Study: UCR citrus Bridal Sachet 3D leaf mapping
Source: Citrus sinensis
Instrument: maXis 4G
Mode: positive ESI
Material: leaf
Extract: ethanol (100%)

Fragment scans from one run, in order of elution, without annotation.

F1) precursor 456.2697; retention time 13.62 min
456.269 100
133.086 14
454.293 11
234.194 10
121.066 8
148.932 7
183.101 7
407.201 7
445.285 7
241.139 6
272.163 6
203.054 6
247.141 6
389.721 6

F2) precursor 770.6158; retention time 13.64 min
283.265 100
770.614 60
284.268 29
713.439 14
714.440 5
277.215 4
235.196 4
233.190 4
175.136 3
163.107 3
234.194 3
292.960 3
199.171 3
263.168 3

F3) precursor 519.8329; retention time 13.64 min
503.313 100
517.355 95
452.771 83
519.829 68
508.855 65
277.213 64
455.251 49
511.815 48
133.085 42
188.100 41
89.053 39
210.116 37
203.117 36
419.256 36

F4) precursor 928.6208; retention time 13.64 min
928.621 100
757.466 96
758.478 36
233.187 20
277.216 16
133.084 13
713.446 11
89.056 9
278.232 9
880.611 8
121.065 8
759.482 8
175.092 7
235.957 7

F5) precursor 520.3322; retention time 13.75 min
520.337 100
89.055 85
503.297 68
133.083 61
509.343 51
518.357 50
177.114 44
485.263 41
221.143 38
121.061 37
517.351 37
189.018 34
190.905 34
348.230 34

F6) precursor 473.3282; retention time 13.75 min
133.082 100
359.210 99
89.058 92
471.324 75
233.189 71
467.800 70
277.215 68
165.092 65
177.110 61
459.281 54
411.225 54
465.340 49
166.089 46
278.225 40

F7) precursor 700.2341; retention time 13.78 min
299.063 100
371.101 96
355.069 80
225.042 72
285.011 64
445.122 41
223.064 39
372.102 38
359.029 34
297.083 31
300.063 29
373.102 27
286.011 23
356.072 21

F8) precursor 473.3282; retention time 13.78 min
89.054 100
121.062 63
277.215 60
133.084 51
471.335 50
459.273 42
411.233 38
467.288 38
177.113 29
359.207 28
166.089 28
233.191 25
221.142 22
209.123 20

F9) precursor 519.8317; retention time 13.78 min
517.352 100
89.056 93
503.310 92
133.080 88
452.786 62
519.833 59
508.847 58
188.099 51
455.245 47
121.060 42
233.188 42
211.130 41
290.828 40
277.226 39

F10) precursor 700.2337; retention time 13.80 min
371.101 100
299.064 71
355.069 49
285.010 46
225.042 40
372.102 38
223.063 35
297.082 28
359.028 26
445.124 23
356.068 23
373.098 23
446.117 17
281.049 14

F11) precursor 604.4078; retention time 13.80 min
604.402 100
133.080 21
538.341 17
233.188 14
537.336 14
277.209 9
309.194 9
481.262 9
158.072 9
231.172 8
166.080 8
538.432 8
317.686 8
327.948 8

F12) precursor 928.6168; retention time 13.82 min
928.621 100
757.470 79
758.474 43
233.192 25
277.209 11
625.392 9
759.530 9
911.588 8
912.595 8
113.059 7
133.084 7
87.040 7
803.510 7
596.317 6

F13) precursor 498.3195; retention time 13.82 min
495.321 100
496.324 19
89.055 9
494.320 6
433.246 6
277.218 6
495.263 5
486.821 4
430.773 3
370.231 3
133.082 2
221.119 2
177.112 2
495.226 2

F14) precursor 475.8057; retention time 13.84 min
459.286 100
133.085 98
233.191 98
199.126 68
467.302 63
221.145 59
467.795 49
89.055 46
464.811 41
177.117 36
411.231 34
277.214 33
113.130 29
166.087 29

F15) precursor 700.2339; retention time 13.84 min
371.102 100
223.062 92
299.062 92
225.042 86
372.104 82
355.072 74
697.415 73
285.005 55
373.106 40
698.416 40
297.081 36
301.056 33
281.050 29
581.356 28

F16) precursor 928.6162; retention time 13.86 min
928.618 100
757.471 57
758.473 52
133.083 15
669.421 11
277.218 10
233.191 10
147.080 10
89.054 9
759.479 8
801.501 8
717.491 8
87.040 7
713.444 7

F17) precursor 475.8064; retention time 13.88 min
459.283 100
464.815 83
133.084 79
411.732 71
89.055 56
467.289 47
177.108 35
232.126 34
188.104 30
419.965 27
473.335 27
371.218 27
90.057 26
178.113 26

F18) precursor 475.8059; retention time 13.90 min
89.055 100
411.231 86
459.280 79
464.825 65
473.333 53
465.312 49
475.803 48
467.294 43
188.098 42
121.061 38
177.108 35
243.148 34
133.084 33
233.197 33

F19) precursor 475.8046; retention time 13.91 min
467.800 100
467.290 98
133.083 85
459.281 71
165.093 57
408.746 56
411.240 55
475.804 40
147.078 40
175.094 40
277.218 38
131.067 38
188.096 38
232.124 37

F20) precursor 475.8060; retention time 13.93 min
133.083 100
459.282 83
89.056 54
411.230 49
467.290 43
277.214 42
177.110 35
221.136 34
467.800 25
87.040 21
211.131 20
475.803 20
158.965 19
179.131 19

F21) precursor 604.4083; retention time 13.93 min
604.405 100
537.341 51
384.205 19
233.186 16
133.084 15
177.107 15
90.972 14
177.126 12
221.139 12
601.454 12
277.073 11
601.377 11
279.218 11
158.968 10

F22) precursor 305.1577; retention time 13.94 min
305.158 100
303.148 5
167.007 4
80.942 3
176.031 2

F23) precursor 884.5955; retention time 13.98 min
884.596 100
713.449 39
233.188 21
89.055 13
867.564 13
133.083 12
147.079 9
277.216 8
714.439 7
757.468 7
625.402 6
331.176 5
177.110 5
315.182 5

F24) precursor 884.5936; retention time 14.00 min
884.594 100
713.446 39
714.459 21
277.213 14
133.082 11
868.574 11
233.191 9
867.581 8
165.089 7
758.483 7
89.055 7
147.081 5
275.241 5
177.127 4

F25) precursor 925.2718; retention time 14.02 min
371.103 100
355.072 72
299.064 56
445.120 53
429.091 37
285.012 37
922.012 35
372.100 31
359.032 31
223.066 26
225.042 25
356.070 21
373.095 20
446.124 17

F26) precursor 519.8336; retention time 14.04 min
133.082 100
121.062 89
452.773 64
216.920 62
274.184 57
511.313 57
519.831 54
277.220 49
455.756 47
503.306 47
508.838 42
177.127 41
509.344 36
188.103 35

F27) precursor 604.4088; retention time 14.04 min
604.410 100
133.084 38
537.344 32
233.193 31
278.220 28
538.353 24
601.357 23
277.213 23
601.328 19
321.223 18
323.189 17
165.082 15
595.592 15
185.116 15

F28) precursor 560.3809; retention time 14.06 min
560.385 100
133.084 50
493.319 40
89.056 21
277.215 21
121.062 20
552.867 17
177.113 15
87.042 15
226.947 14
90.972 14
367.763 14
403.237 11
494.324 11

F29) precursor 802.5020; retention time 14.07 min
802.501 100
669.427 7
287.146 7
798.547 6
375.204 4
729.414 4
799.540 4
243.120 4
551.302 4
391.198 3
199.093 3
798.651 3
188.067 3
714.445 2

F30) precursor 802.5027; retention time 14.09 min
802.503 100
798.560 12
669.427 6
551.305 5
523.276 5
799.561 4
243.113 4
567.298 4
287.153 4
729.398 3
215.090 3
799.484 3
233.192 3
463.245 2

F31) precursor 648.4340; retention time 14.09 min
581.366 100
117.089 70
89.058 68
582.364 66
277.213 58
233.188 53
645.379 40
252.145 39
583.368 35
211.137 33
343.175 33
157.064 32
177.117 29
186.126 28

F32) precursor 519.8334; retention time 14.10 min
89.056 100
133.083 96
517.354 77
509.849 72
188.103 70
210.119 60
452.773 60
508.844 58
509.343 48
216.925 47
511.336 47
199.120 45
80.944 42
519.840 42

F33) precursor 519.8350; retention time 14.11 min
133.083 100
503.307 94
89.054 78
455.759 75
476.308 67
455.261 65
121.061 59
313.119 59
517.354 59
401.115 57
265.164 56
452.785 56
519.838 56
131.067 54

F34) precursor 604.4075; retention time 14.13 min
604.401 100
537.332 43
233.185 25
87.040 20
277.219 18
602.372 13
337.245 10
596.912 10
538.343 10
448.265 9
177.124 9
399.816 9
471.325 9
155.028 9

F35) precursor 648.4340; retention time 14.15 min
581.368 100
648.434 78
233.193 24
535.309 13
500.291 13
583.363 13
645.371 12
201.078 11
121.062 11
603.411 10
545.332 10
158.051 10
231.170 9
314.247 9

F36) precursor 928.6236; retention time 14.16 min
928.623 100
757.470 61
89.055 33
311.294 30
758.473 27
133.084 22
121.062 21
625.390 19
911.611 18
233.191 13
801.498 10
277.222 9
912.589 8
147.079 8

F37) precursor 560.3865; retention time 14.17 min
560.379 100
133.081 18
233.187 15
158.959 13
493.323 12
516.358 12
277.219 11
557.309 10
259.206 10
494.313 10
89.052 10
558.650 9
276.147 9
447.262 8

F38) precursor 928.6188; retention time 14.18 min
928.625 100
757.473 69
233.191 28
311.297 27
758.474 25
89.056 16
625.394 14
801.491 14
133.080 13
845.542 12
911.596 12
90.972 11
177.111 9
331.175 9

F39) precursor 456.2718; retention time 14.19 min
456.269 100
133.083 13
445.299 9
113.128 8
89.058 8
252.887 6
454.226 6
445.767 6
260.169 6
289.211 6
373.230 6
298.967 5
80.946 5
147.085 5

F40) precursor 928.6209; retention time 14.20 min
928.619 100
757.474 67
233.189 28
759.475 16
311.296 12
89.054 12
177.117 9
758.481 9
669.419 9
133.083 9
147.079 8
312.296 8
845.523 8
277.214 8

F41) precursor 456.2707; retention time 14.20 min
456.272 100
407.206 24
445.779 21
445.282 17
453.799 15
389.217 13
435.221 11
375.189 8
182.893 7
386.989 6
454.364 6
133.062 6
144.075 6
453.221 6

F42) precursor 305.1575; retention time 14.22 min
305.156 100
303.139 7
113.056 4
303.243 3
138.897 2
239.108 2
129.982 2

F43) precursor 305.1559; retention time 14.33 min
305.156 100
303.143 12
212.233 4
104.006 3
180.106 2
196.981 2
280.978 2
275.238 1
136.979 1
303.316 1

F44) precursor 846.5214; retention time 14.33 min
846.524 100
713.440 17
311.291 13
714.445 11
842.579 10
842.676 9
89.055 7
171.061 6
312.303 6
215.090 5
843.581 5
371.102 5
243.117 4
844.539 4

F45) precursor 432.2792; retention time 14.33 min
415.255 100
432.278 70
226.953 59
177.112 44
89.055 40
90.974 22
158.957 17
416.256 14
309.185 13
87.038 12
230.985 10
430.322 10
210.110 10
417.264 10

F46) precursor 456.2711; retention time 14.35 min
456.268 100
177.114 12
445.780 11
389.219 11
210.112 10
329.153 10
445.287 10
89.055 8
282.182 7
441.308 7
87.050 6
361.233 6
80.944 5
134.068 5

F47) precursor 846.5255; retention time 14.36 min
846.523 100
713.438 17
311.296 16
842.568 8
843.681 7
842.678 7
199.093 6
714.448 6
371.102 5
843.583 5
331.175 5
844.570 4
315.175 4
312.300 3

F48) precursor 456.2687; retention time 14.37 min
456.271 100
389.216 17
166.091 11
232.126 8
89.058 7
152.062 5
188.099 5
220.949 5
147.041 5
165.925 5
283.143 5
304.185 5
323.921 5
403.389 5

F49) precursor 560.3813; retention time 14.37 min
560.384 100
133.084 38
277.219 28
278.222 24
177.113 23
121.061 17
447.261 16
493.300 15
552.873 15
233.192 14
476.307 13
165.087 12
555.341 11
353.815 11

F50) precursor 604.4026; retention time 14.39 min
604.410 100
133.083 44
277.216 27
537.341 19
500.284 18
177.111 12
199.120 10
559.382 10
121.064 9
235.941 9
485.975 9
491.277 9
434.245 8
87.040 8

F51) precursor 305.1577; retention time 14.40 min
305.157 100
303.138 11
91.050 3
137.015 3
303.014 2

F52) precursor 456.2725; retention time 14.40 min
456.268 100
232.126 15
445.272 14
389.222 14
144.074 13
271.139 9
247.164 8
437.243 8
140.055 7
453.241 7
454.229 7
162.994 7
304.696 6
173.075 6

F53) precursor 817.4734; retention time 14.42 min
817.477 100
815.473 17
757.464 16
625.401 9
175.133 8
759.501 7
344.855 6
814.589 6
815.656 6
758.478 6
283.262 5
544.895 5
204.165 5
117.052 4

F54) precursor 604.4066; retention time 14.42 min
604.411 100
233.189 36
537.338 29
89.054 23
121.064 23
177.107 20
559.385 18
248.160 12
118.099 11
144.083 11
601.353 11
447.291 11
277.209 10
133.084 10

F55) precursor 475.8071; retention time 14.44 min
133.085 100
464.814 95
411.238 88
467.299 68
277.221 66
408.748 64
459.270 62
89.054 57
177.115 57
188.104 56
233.194 49
175.092 47
473.325 38
121.063 38

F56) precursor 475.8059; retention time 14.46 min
459.282 100
133.085 69
221.139 61
411.234 54
177.111 49
89.054 47
467.796 47
277.213 45
467.294 43
473.338 35
265.167 32
465.310 30
209.117 29
113.130 28

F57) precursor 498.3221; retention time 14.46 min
495.319 100
496.324 30
226.950 16
89.054 8
277.216 8
494.313 7
486.832 6
177.110 6
221.140 6
431.268 5
489.307 5
498.318 5
489.810 5
147.076 4

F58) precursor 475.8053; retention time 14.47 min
411.233 100
133.085 96
233.191 81
89.054 77
166.090 68
210.119 66
459.283 65
451.229 60
467.799 55
265.166 49
411.730 47
177.107 46
188.101 42
408.763 38

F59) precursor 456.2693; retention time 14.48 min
456.269 100
389.211 14
454.226 9
166.090 7
183.106 7
304.189 6
89.055 6
445.279 6
144.071 5
336.217 5
233.188 5
165.085 4
252.868 4
389.713 4

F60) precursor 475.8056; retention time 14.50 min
411.232 100
89.055 98
459.285 57
277.211 54
121.062 50
166.090 49
90.058 46
133.082 45
467.793 40
464.843 32
411.718 30
177.115 29
304.190 29
134.081 27

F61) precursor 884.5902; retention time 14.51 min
884.586 100
233.189 20
277.216 16
867.570 12
89.056 12
165.091 9
868.561 7
133.081 6
714.446 6
147.079 5
177.111 5
191.104 4
320.225 4
234.191 4

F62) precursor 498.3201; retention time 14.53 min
495.320 100
496.319 29
226.950 22
489.309 12
433.243 9
89.054 9
233.188 8
277.220 8
232.130 8
133.087 7
496.258 7
158.962 7
113.131 6
166.092 6

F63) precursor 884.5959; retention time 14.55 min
884.597 100
233.191 23
277.218 17
133.085 9
89.053 7
226.956 6
177.113 6
234.193 6
867.573 6
147.080 5
311.296 5
149.095 5
868.573 4
397.239 4

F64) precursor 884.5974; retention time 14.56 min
884.594 100
233.191 12
89.056 9
867.572 7
277.215 6
868.589 4
133.087 4
200.949 4
177.113 4
226.949 3
353.215 3
121.063 2
234.185 2
158.965 2

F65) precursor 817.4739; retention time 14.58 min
817.478 100
815.475 6
158.961 6
226.953 5
548.830 5
685.446 5
384.888 4
430.923 4
362.912 4
252.881 3
203.063 3
209.109 3
459.278 3
158.130 3

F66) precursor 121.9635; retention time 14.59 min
121.964 100
115.001 6
83.055 4

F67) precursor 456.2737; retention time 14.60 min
456.268 100
453.221 14
454.232 12
89.055 11
144.075 10
277.221 8
389.721 8
393.211 8
446.265 8
188.102 7
232.083 6
232.127 6
358.201 6
133.083 6

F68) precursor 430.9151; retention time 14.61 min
226.950 100
415.252 47
158.963 34
89.057 26
133.083 17
362.917 13
416.261 13
364.735 13
428.734 11
429.323 8
121.064 8
221.138 8
428.701 8
90.969 7

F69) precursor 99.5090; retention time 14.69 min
97.006 100
88.001 28
87.001 14
98.003 12
88.999 7
96.003 5
97.028 5
88.023 4
92.949 4
88.061 3

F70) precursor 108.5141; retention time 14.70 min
87.000 100
96.005 67
105.012 16
98.009 10
97.008 8
90.902 7
100.023 7

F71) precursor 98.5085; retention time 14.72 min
87.000 100
96.006 78
88.000 14
97.007 11
77.994 6
87.063 4
86.004 4
95.007 4

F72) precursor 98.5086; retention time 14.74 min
87.000 100
96.005 92
87.999 17
97.006 12
77.994 11
95.006 6
87.121 4
86.002 3
90.945 3
87.084 2

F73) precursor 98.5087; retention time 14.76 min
87.000 100
96.005 59
97.005 12
77.995 8
88.000 5
90.947 4
85.018 2
86.004 2
95.007 2

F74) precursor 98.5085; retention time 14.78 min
96.006 100
87.000 86
95.007 11
97.004 5
86.007 4
77.989 3
87.114 2

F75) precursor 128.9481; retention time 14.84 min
128.950 100
106.939 36
118.965 34
85.014 26

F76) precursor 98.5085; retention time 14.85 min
87.001 100
96.006 74
97.005 7
90.944 3

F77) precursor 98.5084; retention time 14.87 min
87.000 100
96.006 91
97.007 15
88.949 5
96.093 3
87.050 3
78.995 2
95.007 2

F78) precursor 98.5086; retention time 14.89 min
87.000 100
96.006 85
77.994 4
95.006 3
97.007 2

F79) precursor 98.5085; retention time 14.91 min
96.005 100
87.000 88
90.943 6
95.007 5
82.992 2

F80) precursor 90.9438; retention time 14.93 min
87.000 100
90.944 21
88.000 21
75.920 7
88.020 7

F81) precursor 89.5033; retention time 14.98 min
87.001 100
77.997 16
87.998 7

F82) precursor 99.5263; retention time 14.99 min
87.001 100
90.948 31
96.008 23
76.998 16
74.929 7

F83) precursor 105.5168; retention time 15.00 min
87.002 100
96.006 58
97.007 37
86.003 25
88.001 22
98.004 12
85.001 9
88.998 7
94.009 6
95.010 5
87.097 4
89.935 3

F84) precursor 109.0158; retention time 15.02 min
87.001 100
96.006 28
77.995 21
88.001 14
97.005 14
99.010 8
98.002 7
86.004 6
105.012 6
98.946 4
85.004 4
76.997 3
95.010 3
100.008 3
